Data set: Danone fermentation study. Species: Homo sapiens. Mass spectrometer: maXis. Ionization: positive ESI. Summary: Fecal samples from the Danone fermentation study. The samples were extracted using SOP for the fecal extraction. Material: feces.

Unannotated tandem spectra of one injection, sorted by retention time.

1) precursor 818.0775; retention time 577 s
pico m/z 99.078, int. 142
pico m/z 111.111, int. 96
pico m/z 157.122, int. 214
pico m/z 175.130, int. 148
pico m/z 264.185, int. 110
pico m/z 267.844, int. 113
pico m/z 272.170, int. 154
pico m/z 291.222, int. 133
pico m/z 337.107, int. 133
pico m/z 412.279, int. 116
pico m/z 689.093, int. 101
pico m/z 777.030, int. 110
pico m/z 792.026, int. 241
pico m/z 797.539, int. 174
pico m/z 798.042, int. 209
pico m/z 798.567, int. 232
pico m/z 814.537, int. 1000
pico m/z 815.034, int. 617
pico m/z 815.561, int. 412
pico m/z 816.047, int. 307
pico m/z 816.554, int. 284
pico m/z 818.070, int. 412

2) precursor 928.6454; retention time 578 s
pico m/z 87.044, int. 689
pico m/z 88.048, int. 108
pico m/z 99.080, int. 157
pico m/z 168.075, int. 96
pico m/z 203.129, int. 210
pico m/z 316.209, int. 108
pico m/z 337.107, int. 100
pico m/z 341.192, int. 130
pico m/z 373.268, int. 110
pico m/z 805.504, int. 88
pico m/z 878.602, int. 130
pico m/z 879.590, int. 108
pico m/z 882.579, int. 90
pico m/z 885.111, int. 94
pico m/z 885.149, int. 124
pico m/z 907.616, int. 328
pico m/z 908.112, int. 568
pico m/z 908.609, int. 196
pico m/z 909.124, int. 98
pico m/z 925.665, int. 179
pico m/z 926.157, int. 126
pico m/z 928.643, int. 1000

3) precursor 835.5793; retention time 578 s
pico m/z 87.045, int. 88
pico m/z 157.122, int. 53
pico m/z 164.925, int. 34
pico m/z 285.020, int. 35
pico m/z 309.228, int. 33
pico m/z 316.211, int. 35
pico m/z 337.105, int. 72
pico m/z 389.253, int. 43
pico m/z 461.002, int. 34
pico m/z 496.321, int. 44
pico m/z 705.165, int. 38
pico m/z 720.499, int. 48
pico m/z 748.234, int. 42
pico m/z 756.525, int. 68
pico m/z 782.846, int. 52
pico m/z 783.182, int. 102
pico m/z 784.175, int. 34
pico m/z 795.550, int. 36
pico m/z 815.641, int. 33
pico m/z 833.096, int. 213
pico m/z 833.595, int. 186
pico m/z 835.579, int. 1000

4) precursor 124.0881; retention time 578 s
pico m/z 83.060, int. 42
pico m/z 107.062, int. 44
pico m/z 124.087, int. 1000

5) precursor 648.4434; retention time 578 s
pico m/z 81.029, int. 25
pico m/z 95.085, int. 22
pico m/z 99.079, int. 29
pico m/z 117.086, int. 59
pico m/z 158.996, int. 22
pico m/z 186.122, int. 23
pico m/z 190.902, int. 23
pico m/z 215.147, int. 22
pico m/z 234.174, int. 28
pico m/z 267.175, int. 37
pico m/z 317.253, int. 22
pico m/z 321.706, int. 25
pico m/z 336.877, int. 27
pico m/z 337.106, int. 1000
pico m/z 337.934, int. 26
pico m/z 338.108, int. 80
pico m/z 339.108, int. 32
pico m/z 558.201, int. 23
pico m/z 603.430, int. 23
pico m/z 646.425, int. 83
pico m/z 646.923, int. 30
pico m/z 648.442, int. 409

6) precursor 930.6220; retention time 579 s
pico m/z 81.032, int. 17
pico m/z 87.043, int. 89
pico m/z 99.079, int. 12
pico m/z 117.090, int. 12
pico m/z 175.134, int. 13
pico m/z 203.128, int. 37
pico m/z 229.148, int. 12
pico m/z 337.107, int. 13
pico m/z 821.529, int. 12
pico m/z 878.584, int. 20
pico m/z 885.116, int. 12
pico m/z 907.614, int. 69
pico m/z 908.123, int. 51
pico m/z 908.609, int. 25
pico m/z 926.147, int. 27
pico m/z 926.677, int. 26
pico m/z 927.144, int. 16
pico m/z 928.044, int. 14
pico m/z 928.141, int. 247
pico m/z 928.647, int. 288
pico m/z 929.081, int. 20
pico m/z 930.622, int. 1000

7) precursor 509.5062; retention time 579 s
pico m/z 160.967, int. 88
pico m/z 190.915, int. 76
pico m/z 206.976, int. 79
pico m/z 238.861, int. 94
pico m/z 245.191, int. 94
pico m/z 253.264, int. 243
pico m/z 254.248, int. 830
pico m/z 255.254, int. 199
pico m/z 262.796, int. 70
pico m/z 271.276, int. 261
pico m/z 272.281, int. 141
pico m/z 273.078, int. 94
pico m/z 282.243, int. 82
pico m/z 282.278, int. 1000
pico m/z 283.278, int. 361
pico m/z 284.284, int. 120
pico m/z 299.309, int. 194
pico m/z 300.310, int. 147
pico m/z 309.319, int. 73
pico m/z 310.307, int. 170
pico m/z 489.908, int. 94
pico m/z 509.500, int. 842

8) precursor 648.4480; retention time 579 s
pico m/z 97.061, int. 22
pico m/z 117.091, int. 69
pico m/z 175.126, int. 29
pico m/z 176.135, int. 33
pico m/z 184.115, int. 22
pico m/z 186.127, int. 26
pico m/z 215.146, int. 69
pico m/z 233.170, int. 33
pico m/z 244.170, int. 22
pico m/z 247.830, int. 22
pico m/z 255.158, int. 26
pico m/z 302.713, int. 26
pico m/z 337.105, int. 1000
pico m/z 337.936, int. 23
pico m/z 338.105, int. 156
pico m/z 611.903, int. 24
pico m/z 633.939, int. 25
pico m/z 646.423, int. 103
pico m/z 646.521, int. 24
pico m/z 646.804, int. 67
pico m/z 646.939, int. 40
pico m/z 648.444, int. 497

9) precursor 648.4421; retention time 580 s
pico m/z 87.043, int. 77
pico m/z 93.086, int. 33
pico m/z 115.077, int. 44
pico m/z 117.093, int. 67
pico m/z 186.122, int. 28
pico m/z 215.146, int. 53
pico m/z 233.175, int. 30
pico m/z 244.166, int. 40
pico m/z 247.826, int. 35
pico m/z 273.186, int. 32
pico m/z 302.212, int. 44
pico m/z 311.131, int. 37
pico m/z 313.205, int. 42
pico m/z 332.176, int. 27
pico m/z 337.104, int. 1000
pico m/z 338.112, int. 122
pico m/z 429.286, int. 30
pico m/z 467.817, int. 30
pico m/z 646.434, int. 63
pico m/z 646.752, int. 41
pico m/z 646.934, int. 67
pico m/z 648.441, int. 560

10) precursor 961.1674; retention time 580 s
pico m/z 87.044, int. 58
pico m/z 117.097, int. 34
pico m/z 175.133, int. 75
pico m/z 175.156, int. 34
pico m/z 186.123, int. 31
pico m/z 215.143, int. 47
pico m/z 233.169, int. 45
pico m/z 337.109, int. 34
pico m/z 429.285, int. 41
pico m/z 547.361, int. 33
pico m/z 707.153, int. 33
pico m/z 793.489, int. 41
pico m/z 874.594, int. 36
pico m/z 957.667, int. 56
pico m/z 958.191, int. 74
pico m/z 958.585, int. 39
pico m/z 958.690, int. 175
pico m/z 959.102, int. 36
pico m/z 959.185, int. 83
pico m/z 959.572, int. 43
pico m/z 959.642, int. 241
pico m/z 961.171, int. 1000

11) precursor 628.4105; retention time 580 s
pico m/z 81.031, int. 86
pico m/z 87.041, int. 145
pico m/z 137.110, int. 86
pico m/z 190.900, int. 160
pico m/z 200.120, int. 114
pico m/z 215.139, int. 77
pico m/z 222.953, int. 70
pico m/z 249.076, int. 66
pico m/z 258.171, int. 121
pico m/z 267.188, int. 116
pico m/z 284.812, int. 66
pico m/z 315.198, int. 99
pico m/z 316.215, int. 81
pico m/z 408.766, int. 70
pico m/z 463.012, int. 88
pico m/z 513.256, int. 99
pico m/z 559.524, int. 70
pico m/z 564.183, int. 75
pico m/z 613.403, int. 121
pico m/z 626.420, int. 90
pico m/z 626.769, int. 143
pico m/z 628.412, int. 1000

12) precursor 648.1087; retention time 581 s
pico m/z 87.045, int. 43
pico m/z 117.091, int. 88
pico m/z 175.132, int. 34
pico m/z 186.122, int. 42
pico m/z 187.043, int. 32
pico m/z 233.176, int. 33
pico m/z 247.830, int. 52
pico m/z 267.176, int. 24
pico m/z 267.195, int. 34
pico m/z 273.175, int. 24
pico m/z 337.027, int. 32
pico m/z 337.105, int. 872
pico m/z 338.108, int. 149
pico m/z 447.290, int. 39
pico m/z 563.425, int. 29
pico m/z 639.152, int. 24
pico m/z 646.432, int. 116
pico m/z 646.575, int. 24
pico m/z 648.108, int. 1000

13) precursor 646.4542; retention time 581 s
pico m/z 117.092, int. 372
pico m/z 186.124, int. 419
pico m/z 213.111, int. 95
pico m/z 215.145, int. 125
pico m/z 273.183, int. 111
pico m/z 286.859, int. 161
pico m/z 325.218, int. 77
pico m/z 337.106, int. 1000
pico m/z 379.041, int. 84
pico m/z 458.820, int. 93
pico m/z 467.811, int. 86
pico m/z 603.409, int. 82
pico m/z 612.819, int. 77
pico m/z 633.659, int. 86
pico m/z 640.766, int. 109

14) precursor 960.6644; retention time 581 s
pico m/z 87.041, int. 25
pico m/z 117.088, int. 64
pico m/z 175.132, int. 41
pico m/z 233.172, int. 47
pico m/z 302.209, int. 24
pico m/z 337.117, int. 26
pico m/z 365.135, int. 34
pico m/z 872.580, int. 39
pico m/z 873.076, int. 20
pico m/z 873.572, int. 22
pico m/z 908.943, int. 21
pico m/z 930.622, int. 26
pico m/z 931.111, int. 30
pico m/z 950.683, int. 32
pico m/z 956.990, int. 42
pico m/z 957.167, int. 52
pico m/z 957.322, int. 20
pico m/z 957.684, int. 87
pico m/z 958.009, int. 36
pico m/z 958.188, int. 162
pico m/z 958.695, int. 217
pico m/z 960.667, int. 1000

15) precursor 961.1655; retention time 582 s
pico m/z 87.042, int. 31
pico m/z 117.091, int. 56
pico m/z 175.132, int. 20
pico m/z 190.899, int. 18
pico m/z 233.181, int. 34
pico m/z 273.146, int. 15
pico m/z 287.176, int. 16
pico m/z 337.079, int. 18
pico m/z 337.106, int. 22
pico m/z 339.228, int. 24
pico m/z 429.278, int. 18
pico m/z 603.396, int. 17
pico m/z 932.127, int. 15
pico m/z 957.180, int. 15
pico m/z 957.383, int. 21
pico m/z 957.657, int. 36
pico m/z 957.979, int. 37
pico m/z 958.188, int. 186
pico m/z 958.691, int. 162
pico m/z 959.189, int. 89
pico m/z 959.655, int. 162
pico m/z 961.170, int. 1000

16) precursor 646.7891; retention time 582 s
pico m/z 117.089, int. 216
pico m/z 157.126, int. 63
pico m/z 175.134, int. 57
pico m/z 185.116, int. 57
pico m/z 186.124, int. 141
pico m/z 215.144, int. 99
pico m/z 228.814, int. 59
pico m/z 233.171, int. 156
pico m/z 244.172, int. 57
pico m/z 244.961, int. 55
pico m/z 267.843, int. 67
pico m/z 273.187, int. 59
pico m/z 286.865, int. 92
pico m/z 302.199, int. 71
pico m/z 313.199, int. 79
pico m/z 337.105, int. 1000
pico m/z 338.104, int. 53

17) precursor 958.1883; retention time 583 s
pico m/z 117.090, int. 327
pico m/z 160.138, int. 124
pico m/z 200.124, int. 286
pico m/z 216.164, int. 134
pico m/z 255.158, int. 129
pico m/z 291.207, int. 217
pico m/z 313.195, int. 235
pico m/z 326.880, int. 147
pico m/z 337.105, int. 304
pico m/z 389.250, int. 161
pico m/z 416.283, int. 166
pico m/z 474.821, int. 161
pico m/z 528.898, int. 147
pico m/z 682.795, int. 143
pico m/z 786.529, int. 134
pico m/z 793.442, int. 152
pico m/z 842.448, int. 194
pico m/z 853.593, int. 235
pico m/z 873.078, int. 318
pico m/z 873.598, int. 147
pico m/z 947.172, int. 152
pico m/z 958.182, int. 1000

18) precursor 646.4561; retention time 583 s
pico m/z 81.029, int. 63
pico m/z 87.043, int. 57
pico m/z 117.091, int. 239
pico m/z 118.091, int. 97
pico m/z 175.133, int. 144
pico m/z 186.121, int. 155
pico m/z 215.144, int. 138
pico m/z 228.818, int. 139
pico m/z 233.176, int. 137
pico m/z 244.164, int. 109
pico m/z 255.156, int. 74
pico m/z 267.179, int. 137
pico m/z 302.209, int. 61
pico m/z 302.714, int. 57
pico m/z 337.104, int. 1000
pico m/z 380.254, int. 68
pico m/z 389.255, int. 67
pico m/z 429.283, int. 63
pico m/z 445.271, int. 64
pico m/z 525.359, int. 65
pico m/z 640.780, int. 75
pico m/z 641.104, int. 82

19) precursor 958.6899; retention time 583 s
pico m/z 81.035, int. 148
pico m/z 87.044, int. 163
pico m/z 99.072, int. 107
pico m/z 117.092, int. 398
pico m/z 175.136, int. 199
pico m/z 215.139, int. 98
pico m/z 231.152, int. 98
pico m/z 233.181, int. 193
pico m/z 331.229, int. 157
pico m/z 337.097, int. 122
pico m/z 360.233, int. 116
pico m/z 487.325, int. 119
pico m/z 835.598, int. 101
pico m/z 872.515, int. 116
pico m/z 873.079, int. 175
pico m/z 955.612, int. 234
pico m/z 955.675, int. 104
pico m/z 956.012, int. 134
pico m/z 956.217, int. 122
pico m/z 956.736, int. 128
pico m/z 957.155, int. 326
pico m/z 958.689, int. 1000

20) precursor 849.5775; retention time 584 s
pico m/z 81.071, int. 73
pico m/z 157.122, int. 103
pico m/z 189.073, int. 43
pico m/z 190.911, int. 44
pico m/z 337.109, int. 101
pico m/z 338.109, int. 65
pico m/z 384.248, int. 50
pico m/z 429.285, int. 53
pico m/z 531.486, int. 53
pico m/z 571.392, int. 49
pico m/z 718.800, int. 46
pico m/z 758.624, int. 46
pico m/z 805.544, int. 76
pico m/z 826.416, int. 50
pico m/z 826.566, int. 68
pico m/z 827.070, int. 153
pico m/z 846.553, int. 55
pico m/z 846.590, int. 92
pico m/z 847.004, int. 51
pico m/z 847.098, int. 201
pico m/z 847.599, int. 173
pico m/z 849.573, int. 1000

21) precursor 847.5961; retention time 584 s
pico m/z 87.045, int. 386
pico m/z 101.072, int. 322
pico m/z 117.090, int. 240
pico m/z 157.118, int. 288
pico m/z 337.079, int. 197
pico m/z 366.147, int. 206
pico m/z 677.400, int. 232
pico m/z 679.009, int. 185
pico m/z 797.555, int. 309
pico m/z 799.051, int. 176
pico m/z 826.574, int. 227
pico m/z 827.032, int. 258
pico m/z 827.565, int. 185
pico m/z 843.566, int. 772
pico m/z 844.067, int. 777
pico m/z 844.570, int. 957
pico m/z 844.924, int. 210
pico m/z 845.068, int. 1000
pico m/z 845.581, int. 566
pico m/z 845.981, int. 180
pico m/z 846.061, int. 163
pico m/z 847.605, int. 425

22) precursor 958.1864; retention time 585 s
pico m/z 87.043, int. 272
pico m/z 117.090, int. 907
pico m/z 186.126, int. 301
pico m/z 233.177, int. 306
pico m/z 331.234, int. 208
pico m/z 420.343, int. 197
pico m/z 556.976, int. 225
pico m/z 603.408, int. 208
pico m/z 630.837, int. 202
pico m/z 648.389, int. 197
pico m/z 675.442, int. 202
pico m/z 691.446, int. 185
pico m/z 787.687, int. 318
pico m/z 796.528, int. 208
pico m/z 880.399, int. 197
pico m/z 893.625, int. 214
pico m/z 899.998, int. 208
pico m/z 937.120, int. 254
pico m/z 949.668, int. 208
pico m/z 954.680, int. 260
pico m/z 956.263, int. 197
pico m/z 958.186, int. 1000

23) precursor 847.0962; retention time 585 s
pico m/z 101.070, int. 182
pico m/z 117.090, int. 196
pico m/z 157.120, int. 226
pico m/z 233.175, int. 233
pico m/z 337.107, int. 196
pico m/z 445.119, int. 137
pico m/z 554.689, int. 122
pico m/z 677.405, int. 211
pico m/z 797.542, int. 152
pico m/z 798.042, int. 178
pico m/z 805.517, int. 148
pico m/z 807.982, int. 248
pico m/z 820.564, int. 185
pico m/z 826.571, int. 334
pico m/z 827.072, int. 278
pico m/z 843.567, int. 789
pico m/z 844.070, int. 589
pico m/z 844.307, int. 159
pico m/z 844.576, int. 874
pico m/z 845.095, int. 545
pico m/z 845.571, int. 178
pico m/z 847.100, int. 1000

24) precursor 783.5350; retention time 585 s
pico m/z 81.032, int. 131
pico m/z 87.044, int. 107
pico m/z 116.087, int. 82
pico m/z 117.092, int. 114
pico m/z 175.131, int. 103
pico m/z 233.177, int. 187
pico m/z 313.204, int. 86
pico m/z 323.917, int. 88
pico m/z 429.282, int. 105
pico m/z 447.289, int. 88
pico m/z 499.348, int. 84
pico m/z 662.448, int. 118
pico m/z 699.992, int. 82
pico m/z 763.030, int. 101
pico m/z 773.290, int. 88
pico m/z 779.501, int. 124
pico m/z 779.560, int. 99
pico m/z 780.228, int. 147
pico m/z 781.194, int. 318
pico m/z 781.549, int. 508
pico m/z 781.867, int. 145
pico m/z 783.533, int. 1000

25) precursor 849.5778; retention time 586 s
pico m/z 87.044, int. 79
pico m/z 185.121, int. 31
pico m/z 215.162, int. 30
pico m/z 233.174, int. 34
pico m/z 258.163, int. 39
pico m/z 264.183, int. 39
pico m/z 337.102, int. 42
pico m/z 354.235, int. 32
pico m/z 365.134, int. 38
pico m/z 371.240, int. 34
pico m/z 405.748, int. 30
pico m/z 806.057, int. 32
pico m/z 826.564, int. 40
pico m/z 827.071, int. 46
pico m/z 827.574, int. 32
pico m/z 845.634, int. 57
pico m/z 846.173, int. 50
pico m/z 846.598, int. 72
pico m/z 847.096, int. 324
pico m/z 847.253, int. 59
pico m/z 847.598, int. 343
pico m/z 849.574, int. 1000

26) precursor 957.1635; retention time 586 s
pico m/z 81.023, int. 198
pico m/z 87.043, int. 510
pico m/z 117.092, int. 366
pico m/z 337.106, int. 208
pico m/z 371.240, int. 238
pico m/z 387.241, int. 238
pico m/z 389.244, int. 223
pico m/z 417.251, int. 223
pico m/z 503.320, int. 272
pico m/z 621.437, int. 188
pico m/z 649.401, int. 173
pico m/z 830.069, int. 173
pico m/z 872.569, int. 248
pico m/z 895.646, int. 238
pico m/z 898.917, int. 183
pico m/z 936.650, int. 178
pico m/z 937.134, int. 342
pico m/z 937.624, int. 248
pico m/z 948.989, int. 218
pico m/z 954.672, int. 376
pico m/z 955.181, int. 267
pico m/z 957.163, int. 1000

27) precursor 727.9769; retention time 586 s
pico m/z 99.081, int. 153
pico m/z 162.878, int. 112
pico m/z 222.040, int. 93
pico m/z 224.172, int. 100
pico m/z 252.967, int. 115
pico m/z 302.205, int. 97
pico m/z 322.220, int. 93
pico m/z 337.101, int. 221
pico m/z 337.168, int. 115
pico m/z 365.131, int. 162
pico m/z 375.751, int. 90
pico m/z 475.290, int. 93
pico m/z 521.610, int. 103
pico m/z 561.356, int. 122
pico m/z 669.726, int. 122
pico m/z 685.429, int. 1000
pico m/z 686.442, int. 688
pico m/z 724.492, int. 106
pico m/z 724.813, int. 324
pico m/z 725.005, int. 156
pico m/z 725.489, int. 296
pico m/z 725.824, int. 165

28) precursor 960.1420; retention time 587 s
pico m/z 87.044, int. 133
pico m/z 117.093, int. 51
pico m/z 157.122, int. 36
pico m/z 203.126, int. 33
pico m/z 233.179, int. 31
pico m/z 337.099, int. 36
pico m/z 874.068, int. 28
pico m/z 879.085, int. 24
pico m/z 936.637, int. 73
pico m/z 937.151, int. 27
pico m/z 937.646, int. 37
pico m/z 955.684, int. 36
pico m/z 956.315, int. 31
pico m/z 956.985, int. 35
pico m/z 957.167, int. 191
pico m/z 957.276, int. 28
pico m/z 957.344, int. 36
pico m/z 957.664, int. 236
pico m/z 958.176, int. 257
pico m/z 958.349, int. 36
pico m/z 958.589, int. 28
pico m/z 960.144, int. 1000

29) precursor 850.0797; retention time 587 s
pico m/z 81.031, int. 180
pico m/z 87.043, int. 172
pico m/z 99.079, int. 56
pico m/z 157.125, int. 63
pico m/z 175.127, int. 50
pico m/z 365.137, int. 69
pico m/z 372.251, int. 47
pico m/z 466.013, int. 43
pico m/z 805.534, int. 81
pico m/z 806.563, int. 43
pico m/z 808.000, int. 53
pico m/z 822.750, int. 50
pico m/z 826.571, int. 276
pico m/z 827.063, int. 70
pico m/z 827.563, int. 53
pico m/z 828.065, int. 75
pico m/z 840.903, int. 57
pico m/z 847.100, int. 185
pico m/z 847.603, int. 287
pico m/z 847.983, int. 61
pico m/z 848.119, int. 109
pico m/z 850.076, int. 1000

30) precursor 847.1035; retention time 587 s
pico m/z 81.032, int. 199
pico m/z 115.077, int. 155
pico m/z 157.124, int. 158
pico m/z 233.172, int. 127
pico m/z 311.185, int. 140
pico m/z 337.105, int. 149
pico m/z 553.313, int. 127
pico m/z 717.475, int. 143
pico m/z 724.727, int. 130
pico m/z 797.551, int. 149
pico m/z 798.062, int. 186
pico m/z 808.003, int. 189
pico m/z 821.058, int. 233
pico m/z 826.567, int. 509
pico m/z 827.084, int. 183
pico m/z 843.569, int. 851
pico m/z 844.061, int. 708
pico m/z 844.575, int. 1000
pico m/z 845.067, int. 646
pico m/z 845.535, int. 168
pico m/z 845.590, int. 410
pico m/z 847.096, int. 534
